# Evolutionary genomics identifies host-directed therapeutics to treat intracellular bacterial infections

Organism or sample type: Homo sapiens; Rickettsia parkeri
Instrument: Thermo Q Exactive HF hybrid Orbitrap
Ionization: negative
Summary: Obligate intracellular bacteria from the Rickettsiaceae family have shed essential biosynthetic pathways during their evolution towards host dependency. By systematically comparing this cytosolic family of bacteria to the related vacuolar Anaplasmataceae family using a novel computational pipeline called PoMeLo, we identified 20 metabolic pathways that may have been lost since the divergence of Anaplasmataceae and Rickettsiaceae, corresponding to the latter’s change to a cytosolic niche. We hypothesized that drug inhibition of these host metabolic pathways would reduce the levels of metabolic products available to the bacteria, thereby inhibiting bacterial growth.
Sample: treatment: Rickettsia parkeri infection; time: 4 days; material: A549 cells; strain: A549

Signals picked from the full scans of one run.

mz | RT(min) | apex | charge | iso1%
882.624 | 6.29 | 6.4e5 | - | -
704.525 | 6.29 | 2.9e5 | - | -
896.641 | 6.30 | 1.0e6 | 1 | 57
610.542 | 6.30 | 6.7e5 | 1 | 46
713.533 | 6.30 | 4.0e5 | - | -
1509.062 | 6.30 | 2.3e5 | - | -
1466.911 | 6.31 | 1.7e6 | 1 | 85
674.514 | 6.31 | 1.3e6 | 1 | 48
1576.224 | 6.31 | 5.8e5 | 1 | 72
802.562 | 6.31 | 2.9e5 | - | -
782.566 | 6.31 | 2.0e5 | - | -
652.522 | 6.31 | 1.9e5 | - | -
596.525 | 6.32 | 4.9e5 | 1 | 51
782.374 | 6.32 | 3.9e5 | - | -
768.357 | 6.32 | 3.5e5 | 1 | 42
1562.210 | 6.32 | 2.8e5 | 1 | 105
1136.766 | 6.32 | 2.6e5 | - | -
720.336 | 6.32 | 2.5e5 | 1 | 31
613.518 | 6.32 | 3.4e5 | 1 | 43
1289.847 | 6.32 | 3.2e5 | 1 | 78
837.613 | 6.32 | 2.6e5 | - | -
593.529 | 6.32 | 2.1e5 | - | -
601.517 | 6.33 | 6.8e5 | 1 | 45
574.498 | 6.33 | 2.0e5 | - | -
813.614 | 6.34 | 1.0e6 | - | -
819.578 | 6.34 | 2.3e5 | - | -
793.560 | 6.35 | 1.7e6 | - | -
821.285 | 6.35 | 6.6e5 | 1 | 30
1446.129 | 6.35 | 5.9e5 | 1 | 94
1241.059 | 6.35 | 1.9e5 | - | -
1472.145 | 6.35 | 9.7e5 | 1 | 90
880.646 | 6.35 | 6.8e5 | 1 | 52
794.265 | 6.35 | 5.7e5 | 1 | 30
866.631 | 6.35 | 3.5e5 | 1 | 78
768.523 | 6.35 | 2.4e5 | - | -
885.582 | 6.35 | 2.3e5 | 1 | 70
578.515 | 6.36 | 2.4e5 | - | -
782.532 | 6.37 | 4.4e5 | 1 | 61
700.871 | 6.37 | 3.8e5 | 1 | 44
592.531 | 6.37 | 2.7e5 | - | -
700.207 | 6.37 | 2.7e5 | - | -
1432.076 | 6.37 | 2.6e5 | 1 | 83
421.405 | 6.38 | 1.7e6 | 1 | 32
311.169 | 6.38 | 7.1e5 | 1 | 25
325.184 | 6.38 | 6.9e5 | - | -
801.295 | 6.38 | 6.3e5 | 1 | 33
1522.158 | 6.38 | 6.0e5 | 1 | 104
301.788 | 6.38 | 5.7e5 | - | -
1032.805 | 6.38 | 2.5e5 | 1 | 80
685.506 | 6.38 | 9.1e5 | 1 | 39
265.148 | 6.38 | 5.9e5 | - | -
1470.097 | 6.38 | 3.3e5 | 1 | 109
416.310 | 6.38 | 3.3e5 | - | -
682.506 | 6.38 | 3.3e5 | - | -
297.153 | 6.38 | 2.6e5 | - | -
701.590 | 6.38 | 2.2e5 | - | -
699.522 | 6.39 | 1.1e6 | - | -
754.562 | 6.39 | 5.3e5 | - | -
677.534 | 6.39 | 3.9e5 | - | -
884.637 | 6.39 | 3.5e5 | - | -
1405.075 | 6.39 | 2.7e5 | - | -
756.591 | 6.39 | 2.3e5 | - | -
596.547 | 6.39 | 2.0e5 | - | -
769.520 | 6.39 | 2.0e5 | - | -
1429.084 | 6.40 | 6.0e5 | 1 | 38
1520.108 | 6.40 | 4.1e5 | 1 | 83
736.367 | 6.40 | 3.7e5 | - | -
1495.095 | 6.40 | 3.4e5 | - | -
441.395 | 6.40 | 2.2e5 | - | -
1444.076 | 6.40 | 2.2e5 | 1 | 89
1502.095 | 6.41 | 1.4e6 | 1 | 112
635.490 | 6.41 | 3.3e5 | - | -
935.598 | 6.41 | 2.7e5 | - | -
650.510 | 6.41 | 2.7e5 | - | -
750.185 | 6.41 | 2.5e5 | - | -
763.525 | 6.41 | 2.4e5 | - | -
1101.718 | 6.41 | 2.1e5 | - | -
1478.096 | 6.41 | 1.0e6 | 1 | 75
676.529 | 6.41 | 6.9e5 | - | -
301.794 | 6.41 | 6.4e5 | - | -
365.342 | 6.41 | 2.3e5 | - | -
713.530 | 6.41 | 1.9e5 | 1 | 72
311.296 | 6.41 | 1.9e5 | - | -
1428.081 | 6.42 | 5.1e5 | - | -
793.615 | 6.42 | 3.4e5 | - | -
853.611 | 6.42 | 3.3e5 | - | -
832.549 | 6.42 | 3.2e5 | 1 | 66
1562.153 | 6.42 | 2.9e5 | 1 | 102
1494.092 | 6.42 | 2.8e5 | - | -
1082.820 | 6.42 | 2.8e5 | 1 | 68
813.543 | 6.42 | 2.7e5 | - | -
1499.156 | 6.42 | 2.3e5 | - | -
672.417 | 6.42 | 2.0e5 | - | -
711.522 | 6.43 | 6.7e5 | - | -
883.628 | 6.43 | 4.8e5 | - | -
708.522 | 6.43 | 2.4e5 | - | -
843.666 | 6.43 | 1.2e6 | - | -
829.649 | 6.43 | 7.0e5 | - | -
778.601 | 6.43 | 3.3e5 | 1 | 70
445.354 | 6.43 | 2.3e5 | - | -
459.327 | 6.43 | 2.3e5 | - | -
908.641 | 6.43 | 2.1e5 | - | -
756.556 | 6.44 | 1.7e6 | 1 | 42
856.646 | 6.44 | 1.2e6 | 1 | 43
780.556 | 6.44 | 1.1e6 | 1 | 47
817.648 | 6.44 | 6.7e5 | 1 | 37
674.351 | 6.45 | 1.2e6 | 1 | 37
796.389 | 6.45 | 4.7e5 | 1 | 50
507.375 | 6.45 | 4.5e5 | 1 | 40
1512.135 | 6.45 | 3.9e5 | 1 | 114
1538.151 | 6.45 | 3.1e5 | 1 | 88
922.656 | 6.45 | 2.6e5 | - | -
844.667 | 6.46 | 7.2e5 | 1 | 33
826.400 | 6.46 | 5.7e5 | 1 | 38
803.632 | 6.46 | 5.2e5 | - | -
810.406 | 6.46 | 4.0e5 | 1 | 48
1488.136 | 6.46 | 3.2e5 | 1 | 127
338.197 | 6.46 | 2.7e5 | - | -
830.593 | 6.46 | 2.4e5 | - | -
812.383 | 6.46 | 4.6e5 | 1 | 53
802.570 | 6.47 | 3.3e5 | - | -
748.388 | 6.48 | 1.3e6 | 1 | 42
734.372 | 6.48 | 1.3e6 | 1 | 37
751.362 | 6.48 | 2.5e5 | - | -
878.628 | 6.48 | 2.3e5 | 1 | 75
803.595 | 6.49 | 7.6e5 | - | -
223.028 | 6.49 | 5.1e5 | - | -
239.060 | 6.49 | 3.5e5 | - | -
731.372 | 6.49 | 2.7e5 | 1 | 42
606.377 | 6.49 | 2.5e5 | 1 | 48
1594.206 | 6.49 | 2.4e5 | 1 | 84
1099.273 | 6.49 | 2.2e5 | 1 | 77
752.364 | 6.49 | 2.2e5 | - | -
841.375 | 6.49 | 2.1e5 | - | -
1515.157 | 6.50 | 5.4e5 | - | -
1490.149 | 6.50 | 3.8e5 | 1 | 55
1164.756 | 6.50 | 2.0e5 | 1 | 35
599.491 | 6.52 | 2.7e5 | 1 | 44
849.598 | 6.52 | 2.3e5 | 1 | 54
1514.152 | 6.52 | 5.9e5 | - | -
1540.164 | 6.52 | 4.2e5 | 1 | 78
929.631 | 6.52 | 2.4e5 | - | -
772.585 | 6.53 | 9.3e5 | 1 | 49
914.613 | 6.53 | 4.0e5 | 1 | 56
852.661 | 6.53 | 3.3e5 | 1 | 45
779.579 | 6.53 | 2.8e5 | - | -
852.451 | 6.54 | 4.0e5 | - | -
866.467 | 6.54 | 3.3e5 | 1 | 48
1516.163 | 6.54 | 3.2e5 | - | -
928.629 | 6.55 | 3.8e5 | - | -
822.581 | 6.55 | 2.0e5 | - | -
501.432 | 6.55 | 2.0e5 | - | -
359.154 | 6.57 | 1.8e5 | - | -
675.521 | 6.57 | 9.0e5 | 1 | 44
662.509 | 6.57 | 3.0e5 | - | -
808.389 | 6.57 | 2.5e5 | - | -
850.437 | 6.57 | 2.2e5 | - | -
661.506 | 6.58 | 4.2e5 | - | -
608.490 | 6.59 | 4.9e5 | 1 | 47
658.508 | 6.59 | 2.5e5 | - | -
522.526 | 6.59 | 1.9e5 | - | -
1538.116 | 6.60 | 7.1e5 | 1 | 108
1582.180 | 6.60 | 5.6e5 | 1 | 100
626.509 | 6.60 | 9.7e5 | 1 | 30
768.943 | 6.60 | 1.9e5 | 1 | 53
705.566 | 6.60 | 1.8e5 | - | -
720.336 | 6.61 | 2.6e5 | - | -
850.560 | 6.62 | 3.7e5 | 1 | 51
836.544 | 6.62 | 2.0e5 | - | -
585.522 | 6.63 | 1.5e6 | 1 | 41
558.503 | 6.63 | 3.9e5 | 1 | 39
636.518 | 6.63 | 2.9e5 | - | -
601.461 | 6.63 | 2.3e5 | - | -
818.629 | 6.64 | 1.6e6 | 1 | 47
297.153 | 6.64 | 3.7e5 | - | -
439.307 | 6.64 | 3.0e5 | - | -
581.372 | 6.64 | 2.7e5 | - | -
786.531 | 6.64 | 2.1e5 | - | -
756.556 | 6.65 | 1.1e6 | 1 | 54
311.169 | 6.65 | 1.1e6 | 1 | 31
687.521 | 6.65 | 1.1e6 | 1 | 62
896.641 | 6.65 | 6.8e5 | 1 | 52
1163.751 | 6.65 | 5.0e5 | 1 | 54
684.523 | 6.65 | 4.4e5 | 1 | 50
1590.179 | 6.65 | 4.0e5 | 1 | 88
1532.161 | 6.65 | 3.9e5 | 1 | 107
1277.846 | 6.65 | 3.5e5 | 1 | 85
1566.186 | 6.65 | 3.4e5 | 1 | 116
730.569 | 6.65 | 3.2e5 | - | -
922.656 | 6.65 | 3.1e5 | 1 | 51
598.517 | 6.65 | 3.1e5 | - | -
353.200 | 6.65 | 2.6e5 | - | -
840.576 | 6.65 | 2.1e5 | - | -
724.331 | 6.65 | 1.5e6 | 1 | 37
265.148 | 6.65 | 1.2e6 | - | -
325.184 | 6.65 | 9.7e5 | 1 | 21
816.614 | 6.65 | 9.3e5 | 1 | 57
816.577 | 6.65 | 9.1e5 | 1 | 44
820.586 | 6.65 | 7.9e5 | - | -
714.302 | 6.65 | 7.7e5 | 1 | 41
880.645 | 6.65 | 5.4e5 | 1 | 76
301.786 | 6.65 | 4.5e5 | - | -
628.481 | 6.65 | 4.0e5 | 1 | 57
814.561 | 6.65 | 4.0e5 | 1 | 75
839.631 | 6.65 | 3.7e5 | - | -
866.631 | 6.65 | 3.0e5 | 1 | 64
673.482 | 6.65 | 2.8e5 | - | -
1516.163 | 6.65 | 2.6e5 | 1 | 76
868.608 | 6.65 | 2.4e5 | - | -
301.796 | 6.65 | 2.3e5 | - | -
473.282 | 6.65 | 2.2e5 | - | -
940.628 | 6.65 | 2.2e5 | - | -
1574.185 | 6.65 | 2.1e5 | - | -
1548.141 | 6.65 | 2.0e5 | - | -
600.514 | 6.66 | 1.7e6 | 1 | 34
882.664 | 6.66 | 1.5e6 | 1 | 43
884.638 | 6.66 | 1.3e6 | 1 | 58
842.592 | 6.66 | 1.2e6 | 1 | 49
634.506 | 6.66 | 1.1e6 | 1 | 47
564.536 | 6.66 | 6.8e5 | - | -
1542.185 | 6.66 | 6.4e5 | 1 | 80
339.200 | 6.66 | 6.4e5 | 1 | 20
654.497 | 6.66 | 5.5e5 | 1 | 52
760.514 | 6.66 | 4.0e5 | 1 | 39
309.174 | 6.66 | 3.9e5 | - | -
608.545 | 6.66 | 3.8e5 | - | -
409.405 | 6.66 | 2.7e5 | - | -
780.576 | 6.66 | 2.6e5 | - | -
954.645 | 6.66 | 2.2e5 | - | -
704.512 | 6.66 | 2.2e5 | - | -
1472.109 | 6.66 | 1.9e5 | 1 | 102
854.630 | 6.67 | 1.7e6 | 1 | 68
868.647 | 6.67 | 9.1e5 | - | -
1558.177 | 6.67 | 8.1e5 | 1 | 122
301.792 | 6.67 | 6.4e5 | - | -
1464.102 | 6.67 | 4.0e5 | 1 | 60
1568.193 | 6.67 | 2.9e5 | 1 | 69
678.531 | 6.67 | 2.4e5 | - | -
813.548 | 6.67 | 2.3e5 | - | -
611.490 | 6.68 | 1.2e6 | 1 | 37
841.618 | 6.68 | 6.2e5 | - | -
1310.097 | 6.68 | 5.5e5 | 1 | 88
1522.120 | 6.68 | 5.0e5 | 1 | 85
721.333 | 6.68 | 4.4e5 | 1 | 34
1556.220 | 6.68 | 4.2e5 | - | -
607.543 | 6.68 | 7.8e5 | - | -
1540.162 | 6.68 | 3.0e5 | - | -
1585.197 | 6.68 | 2.3e5 | 1 | 78
840.615 | 6.70 | 1.0e6 | - | -
748.566 | 6.70 | 4.4e5 | - | -
1555.216 | 6.70 | 3.4e5 | - | -
852.661 | 6.70 | 2.6e5 | - | -
1500.127 | 6.71 | 5.8e5 | 1 | 46
1557.223 | 6.71 | 2.2e5 | - | -
1494.130 | 6.71 | 2.1e5 | - | -
1461.110 | 6.71 | 2.0e5 | - | -
666.364 | 6.71 | 9.5e5 | 1 | 32
734.373 | 6.71 | 4.4e5 | 1 | 32
608.565 | 6.71 | 3.7e5 | 1 | 46
728.382 | 6.71 | 1.9e5 | - | -
488.378 | 6.72 | 9.9e5 | 1 | 36
594.547 | 6.72 | 3.2e5 | - | -
416.022 | 6.72 | 3.2e5 | - | -
402.006 | 6.72 | 2.0e5 | - | -
1498.122 | 6.73 | 1.3e6 | 1 | 94
826.399 | 6.73 | 1.3e6 | 1 | 45
812.384 | 6.73 | 1.1e6 | 1 | 45
809.385 | 6.73 | 5.5e5 | - | -
838.435 | 6.73 | 2.0e5 | - | -
493.359 | 6.74 | 2.7e5 | - | -
829.646 | 6.74 | 2.6e5 | - | -
1518.141 | 6.74 | 2.6e5 | - | -
621.475 | 6.74 | 2.2e5 | - | -
824.421 | 6.74 | 2.0e5 | - | -
812.544 | 6.75 | 5.4e5 | - | -
301.795 | 6.75 | 5.2e5 | - | -
807.551 | 6.75 | 3.7e5 | 1 | 65
1512.099 | 6.75 | 3.7e5 | 1 | 106
301.786 | 6.75 | 3.3e5 | - | -
1460.108 | 6.75 | 2.1e5 | - | -
359.153 | 6.75 | 2.0e5 | - | -
782.571 | 6.76 | 1.2e6 | 1 | 48
492.362 | 6.76 | 1.1e6 | - | -
826.560 | 6.76 | 1.0e6 | 1 | 57
1524.138 | 6.76 | 3.7e5 | 1 | 100
929.608 | 6.76 | 2.6e5 | 1 | 63
1076.832 | 6.76 | 2.3e5 | - | -
1516.134 | 6.77 | 5.3e5 | 1 | 79
793.390 | 6.77 | 3.2e5 | - | -
1544.217 | 6.77 | 3.0e5 | - | -
796.389 | 6.77 | 1.1e6 | 1 | 44
810.405 | 6.77 | 9.3e5 | 1 | 46
654.497 | 6.77 | 5.1e5 | - | -
791.602 | 6.77 | 3.1e5 | - | -
843.665 | 6.78 | 1.3e6 | 1 | 56
748.367 | 6.78 | 6.7e5 | 1 | 48
650.574 | 6.79 | 2.2e5 | - | -
804.617 | 6.80 | 1.0e6 | 1 | 52
790.598 | 6.80 | 6.8e5 | - | -
409.405 | 6.80 | 5.8e5 | 1 | 32
889.703 | 6.80 | 4.4e5 | 1 | 45
869.644 | 6.80 | 4.3e5 | - | -
852.576 | 6.80 | 3.0e5 | 1 | 59
1517.168 | 6.80 | 2.6e5 | - | -
867.678 | 6.80 | 2.4e5 | - | -
875.689 | 6.80 | 2.3e5 | 1 | 58
740.562 | 6.82 | 1.2e6 | 1 | 50
882.662 | 6.82 | 8.7e5 | 1 | 47
866.675 | 6.82 | 3.4e5 | - | -
680.512 | 6.82 | 3.1e5 | 1 | 60
906.661 | 6.82 | 1.9e5 | 1 | 87
772.578 | 6.83 | 1.4e6 | 1 | 23
813.615 | 6.83 | 7.4e5 | 1 | 57
868.646 | 6.83 | 5.3e5 | - | -
924.674 | 6.83 | 4.1e5 | 1 | 62
633.620 | 6.83 | 3.4e5 | 1 | 49
833.604 | 6.83 | 3.1e5 | 1 | 55
912.631 | 6.83 | 3.1e5 | 1 | 69
1542.186 | 6.83 | 3.0e5 | - | -
910.656 | 6.83 | 3.0e5 | - | -
839.631 | 6.83 | 2.5e5 | - | -
898.614 | 6.84 | 3.0e5 | 1 | 45
732.556 | 6.85 | 3.6e5 | 1 | 47
1103.734 | 6.85 | 2.2e5 | 1 | 110
883.696 | 6.85 | 2.0e5 | 1 | 65
683.527 | 6.86 | 1.2e6 | 1 | 51
669.511 | 6.86 | 8.9e5 | 1 | 56
667.515 | 6.86 | 2.1e5 | - | -
1550.183 | 6.86 | 2.0e5 | 1 | 102
1578.241 | 6.86 | 2.0e5 | 1 | 95
789.614 | 6.87 | 7.0e5 | - | -
1524.170 | 6.87 | 5.0e5 | 1 | 81
874.617 | 6.87 | 3.1e5 | - | -
911.660 | 6.87 | 2.0e5 | - | -
1518.183 | 6.87 | 1.9e5 | 1 | 80
802.576 | 6.87 | 6.2e5 | 1 | 56
873.677 | 6.87 | 4.5e5 | - | -
854.431 | 6.87 | 3.5e5 | 1 | 58
869.682 | 6.87 | 2.2e5 | - | -
1129.748 | 6.87 | 1.9e5 | 1 | 95
857.679 | 6.88 | 6.6e5 | - | -
1494.942 | 6.88 | 4.1e5 | 1 | 82
840.415 | 6.88 | 3.7e5 | 1 | 69
666.512 | 6.88 | 3.2e5 | - | -
888.634 | 6.88 | 2.4e5 | 1 | 68
1509.138 | 6.88 | 2.0e5 | - | -
1500.175 | 6.89 | 6.6e5 | 1 | 95
886.656 | 6.89 | 4.3e5 | - | -
790.619 | 6.89 | 3.8e5 | - | -
937.614 | 6.89 | 2.7e5 | 1 | 60
838.436 | 6.89 | 2.5e5 | - | -
652.564 | 6.89 | 2.1e5 | - | -
606.559 | 6.90 | 1.4e6 | - | -
918.304 | 6.90 | 6.3e5 | 1 | 30
301.794 | 6.90 | 3.9e5 | - | -
734.372 | 6.90 | 3.8e5 | 1 | 54
809.641 | 6.90 | 2.6e5 | - | -
758.428 | 6.90 | 4.8e5 | 1 | 33
824.420 | 6.90 | 3.3e5 | - | -
904.288 | 6.90 | 3.0e5 | - | -
748.389 | 6.90 | 2.8e5 | 1 | 50
710.545 | 6.90 | 2.6e5 | 1 | 29
695.527 | 6.90 | 2.5e5 | 1 | 48
921.278 | 6.90 | 2.5e5 | - | -
732.592 | 6.90 | 2.1e5 | 1 | 69
612.560 | 6.90 | 1.9e5 | - | -
713.538 | 6.90 | 1.9e5 | - | -
861.676 | 6.91 | 9.7e5 | 1 | 58
834.566 | 6.91 | 7.4e5 | 1 | 52
1506.127 | 6.91 | 6.4e5 | 1 | 93
678.543 | 6.91 | 5.4e5 | - | -
847.661 | 6.91 | 4.9e5 | 1 | 55
784.353 | 6.91 | 3.7e5 | 1 | 43
709.542 | 6.91 | 2.8e5 | - | -
723.537 | 6.91 | 2.5e5 | - | -
809.602 | 6.91 | 1.9e5 | 1 | 66
599.530 | 6.92 | 7.4e5 | 1 | 42
798.369 | 6.92 | 4.5e5 | 1 | 32
563.552 | 6.92 | 4.0e5 | 1 | 34
815.560 | 6.92 | 2.8e5 | - | -
820.549 | 6.92 | 2.8e5 | - | -
1317.120 | 6.92 | 2.5e5 | 1 | 92
607.562 | 6.93 | 6.6e5 | 1 | 24
782.570 | 6.93 | 4.5e5 | 1 | 54
647.587 | 6.93 | 4.0e5 | 1 | 45
1178.779 | 6.93 | 3.4e5 | 1 | 71
629.549 | 6.93 | 3.0e5 | 1 | 52
1084.835 | 6.93 | 2.0e5 | 1 | 73
1192.795 | 6.93 | 9.7e5 | 1 | 75
1526.190 | 6.93 | 8.0e5 | 1 | 91
1291.862 | 6.93 | 5.5e5 | 1 | 76
858.621 | 6.93 | 4.4e5 | 1 | 54
1166.778 | 6.93 | 3.4e5 | - | -
316.104 | 6.93 | 2.3e5 | - | -
857.646 | 6.96 | 6.3e5 | - | -
1167.782 | 6.96 | 2.5e5 | 1 | 39
815.630 | 6.97 | 1.4e6 | 1 | 48
914.650 | 6.97 | 6.6e5 | 1 | 59
900.632 | 6.98 | 6.8e5 | 1 | 55
835.618 | 6.98 | 4.8e5 | 1 | 54
